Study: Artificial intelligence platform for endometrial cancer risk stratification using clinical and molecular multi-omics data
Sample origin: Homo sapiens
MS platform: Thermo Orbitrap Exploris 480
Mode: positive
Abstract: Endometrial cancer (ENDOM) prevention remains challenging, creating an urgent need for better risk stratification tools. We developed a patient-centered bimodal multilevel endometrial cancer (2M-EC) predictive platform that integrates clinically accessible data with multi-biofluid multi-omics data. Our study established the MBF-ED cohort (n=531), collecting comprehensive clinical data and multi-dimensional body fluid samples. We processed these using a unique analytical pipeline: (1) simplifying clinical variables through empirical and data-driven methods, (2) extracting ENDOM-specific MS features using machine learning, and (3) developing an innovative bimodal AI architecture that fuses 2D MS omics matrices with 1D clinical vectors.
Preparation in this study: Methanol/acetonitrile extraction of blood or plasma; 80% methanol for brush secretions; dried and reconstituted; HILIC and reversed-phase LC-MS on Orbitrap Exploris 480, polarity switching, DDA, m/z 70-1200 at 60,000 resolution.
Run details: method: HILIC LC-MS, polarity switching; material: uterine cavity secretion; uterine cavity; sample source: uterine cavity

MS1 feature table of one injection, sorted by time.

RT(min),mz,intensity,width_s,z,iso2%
3.28,118.032,6.6e5,13,-,-
3.28,175.050,6.6e5,12,-,-
3.28,170.092,6.1e5,4,-,-
3.28,85.029,5.8e5,9,-,-
3.29,489.315,4.1e6,10,2,-
3.29,358.295,2.8e6,4,1,-
3.29,486.296,2.0e6,9,-,-
3.29,72.045,6.3e5,6,-,-
3.29,294.316,6.1e5,3,-,-
3.30,446.326,1.6e6,5,-,-
3.30,574.386,7.7e5,10,-,-
3.30,113.046,6.9e5,13,-,-
3.30,96.922,6.6e5,4,-,-
3.30,650.439,6.3e5,9,-,-
3.31,190.144,4.8e6,7,-,-
3.31,414.358,3.9e6,5,1,-
3.31,488.312,2.6e6,7,-,-
3.31,729.590,2.5e6,4,-,-
3.31,878.604,2.4e6,3,1,-
3.31,86.060,1.8e6,18,-,-
3.31,208.039,1.5e6,5,-,-
3.31,502.270,8.8e5,5,-,-
3.31,697.136,8.2e5,3,-,-
3.31,480.801,8.1e5,7,-,-
3.31,785.485,6.5e5,5,-,-
3.31,795.508,6.4e5,3,-,-
3.31,1006.626,6.3e5,12,-,-
3.31,600.503,5.9e5,4,-,-
3.31,926.576,5.9e5,5,-,-
3.32,412.342,1.3e6,6,-,-
3.32,617.180,1.2e6,10,-,-
3.32,112.896,9.9e5,15,-,-
3.32,847.552,8.2e5,9,-,-
3.32,809.588,7.4e5,13,-,-
3.32,652.412,7.3e5,11,-,-
3.32,130.159,7.0e5,14,-,-
3.32,403.352,6.2e5,4,-,-
3.32,468.335,5.7e5,7,-,-
3.33,862.610,2.4e6,5,1,-
3.33,948.592,1.8e6,5,1,-
3.33,420.311,1.2e6,6,-,-
3.33,251.205,9.4e5,15,-,-
3.33,564.438,8.7e5,12,-,-
3.33,242.982,7.8e5,5,-,-
3.33,741.530,7.6e5,3,-,-
3.33,125.071,7.6e5,11,-,-
3.33,358.202,7.4e5,14,-,-
3.33,711.142,7.2e5,5,3,-
3.33,503.315,6.9e5,11,-,-
3.34,723.541,3.2e6,4,-,-
3.34,369.283,2.6e6,3,-,-
3.34,606.296,1.0e6,13,-,-
3.34,227.008,9.6e5,6,-,-
3.34,510.293,7.5e5,5,-,-
3.34,265.104,5.8e5,3,-,-
3.35,176.038,3.5e6,7,-,-
3.35,341.269,2.6e6,5,-,-
3.35,483.312,2.4e6,5,2,-
3.35,128.071,2.0e6,4,-,-
3.35,109.076,1.4e6,3,-,-
3.35,155.082,1.4e6,5,-,-
3.35,161.071,9.4e5,18,-,-
3.35,159.028,8.7e5,9,-,-
3.35,244.199,7.4e5,6,-,-
3.35,283.175,6.2e5,8,-,-
3.35,208.064,6.1e5,4,-,-
3.36,422.327,5.8e6,5,1,-
3.36,460.280,4.5e6,10,1,-
3.36,1004.622,3.1e6,11,1,-
3.36,487.390,2.5e6,7,1,-
3.36,505.327,2.2e6,6,2,-
3.36,590.454,1.7e6,6,1,-
3.36,452.314,1.4e6,9,-,-
3.36,807.571,1.2e6,10,-,-
3.36,594.377,1.0e6,11,-,-
3.36,583.299,9.9e5,8,-,-
3.36,723.358,9.7e5,10,-,-
3.36,384.311,8.8e5,3,-,-
3.36,855.507,8.4e5,4,-,-
3.36,293.075,8.1e5,5,-,-
3.36,498.236,7.7e5,5,-,-
3.36,696.436,6.9e5,14,-,-
3.36,784.489,6.5e5,7,-,-
3.36,287.078,6.1e5,3,-,-
3.36,218.139,6.0e5,5,-,-
3.37,396.311,7.5e6,5,1,-
3.37,675.544,4.5e6,3,1,-
3.37,508.377,4.2e6,3,-,-
3.37,271.093,3.5e6,9,-,-
3.37,811.668,3.3e6,5,1,-
3.37,386.327,3.0e6,7,1,-
3.37,673.529,2.9e6,4,-,-
3.37,813.684,2.0e6,5,1,-
3.37,910.583,1.9e6,4,1,-
3.37,470.333,1.8e6,3,-,-
3.37,476.254,1.7e6,11,-,-
3.37,809.653,1.7e6,5,1,-
3.37,808.585,1.6e6,13,-,-
3.37,334.132,1.6e6,11,-,-
3.37,912.595,1.5e6,6,1,-
3.37,906.637,1.1e6,4,-,-
3.37,488.284,1.1e6,8,-,-
3.37,922.631,1.1e6,3,-,-
3.37,992.619,1.0e6,5,-,-
3.37,785.653,1.0e6,5,-,-
3.37,507.249,7.0e5,3,-,-
3.37,604.312,6.3e5,4,-,-
3.39,563.331,5.1e6,10,-,-
3.39,303.174,2.3e6,5,-,-
3.39,126.066,2.1e6,9,-,-
3.39,108.056,1.8e6,21,-,-
3.39,502.814,1.8e6,7,-,-
3.39,590.322,1.3e6,11,-,-
3.39,295.202,1.3e6,17,-,-
3.39,202.180,1.1e6,13,-,-
3.39,328.212,1.0e6,13,-,-
3.39,482.262,7.1e5,9,-,-
3.39,526.329,6.8e5,5,-,-
3.39,1139.540,6.2e5,5,-,-
3.39,868.572,5.8e5,3,-,-
3.40,300.156,1.3e6,7,-,-
3.40,308.243,8.6e5,10,-,-
3.40,588.439,8.0e5,4,-,-
3.41,886.582,1.8e6,5,1,-
3.41,909.547,1.5e6,4,-,-
3.41,622.408,1.2e6,6,-,-
3.41,163.050,9.9e5,14,-,-
3.41,584.311,9.0e5,6,-,-
3.41,767.385,8.4e5,6,-,-
3.41,952.589,6.7e5,3,-,-
3.41,365.135,6.6e5,8,-,-
3.41,908.563,6.5e5,4,-,-
3.41,411.234,6.5e5,11,-,-
3.41,417.238,6.0e5,9,-,-
3.42,358.295,6.2e6,6,1,-
3.42,487.280,3.7e6,9,-,-
3.42,123.055,2.9e6,20,-,-
3.42,727.575,1.9e6,6,1,-
3.42,485.264,1.5e6,9,-,-
3.42,503.254,1.1e6,10,-,-
3.42,259.075,7.3e5,5,-,-
3.42,1036.645,7.1e5,5,-,-
3.42,929.592,7.1e5,4,-,-
3.42,524.304,7.0e5,5,-,-
3.43,84.081,7.2e6,16,-,-
3.43,729.590,5.6e6,5,1,14
3.43,392.279,2.9e6,6,1,-
3.43,524.828,2.1e6,9,-,-
3.43,623.503,1.7e6,5,-,-
3.43,626.523,1.4e6,5,-,-
3.43,926.577,1.1e6,3,-,-
3.43,97.040,8.6e5,16,-,-
3.43,757.622,7.4e5,5,-,-
3.44,180.088,3.3e6,6,-,-
3.44,448.319,2.1e6,5,2,-
3.44,477.176,1.9e6,7,-,-
3.44,298.097,1.2e6,16,-,-
3.44,367.140,1.2e6,4,-,-
3.44,374.211,9.4e5,4,-,-
3.44,505.349,8.4e5,7,-,-
3.44,323.138,8.2e5,4,-,-
3.44,504.285,8.1e5,5,-,-
3.44,930.605,8.1e5,4,-,-
3.44,100.076,8.1e5,12,-,-
3.44,518.300,7.8e5,11,-,-
3.44,184.133,7.0e5,3,-,-
3.45,878.605,4.4e6,5,1,12
3.45,527.339,2.9e6,7,2,-
3.45,600.507,1.9e6,3,-,-
3.45,141.999,1.2e6,6,-,-
3.45,123.989,1.1e6,5,-,-
3.45,312.130,1.1e6,7,-,-
3.45,490.329,9.7e5,3,-,-
3.45,928.589,9.1e5,5,-,-
3.45,186.112,5.9e5,15,-,-
3.46,723.541,4.1e6,5,1,-
3.46,725.557,2.6e6,5,-,-
3.46,77.952,1.5e6,5,-,-
3.46,536.408,1.1e6,7,-,-
3.46,558.385,8.5e5,6,-,-
3.46,534.391,8.1e5,5,-,-
3.46,232.061,7.5e5,5,-,-
3.46,78.175,6.8e5,3,-,-
3.47,116.107,2.9e6,5,-,-
3.47,739.515,2.6e6,5,1,-
3.47,1048.648,2.4e6,15,1,-
3.47,529.400,2.4e6,27,1,-
3.47,1092.673,2.4e6,9,1,-
3.47,470.834,1.7e6,4,-,-
3.47,566.427,1.6e6,7,-,-
3.47,230.073,1.3e6,16,-,-
3.47,741.529,1.1e6,4,-,-
3.47,578.418,1.1e6,4,-,-
3.47,525.333,9.8e5,12,-,-
3.47,192.069,9.6e5,3,-,-
3.47,337.274,8.0e5,6,-,-
3.47,112.059,7.1e5,16,-,-
3.47,548.312,6.9e5,5,-,-
3.47,78.063,6.2e5,3,-,-
3.48,592.470,2.5e6,3,-,-
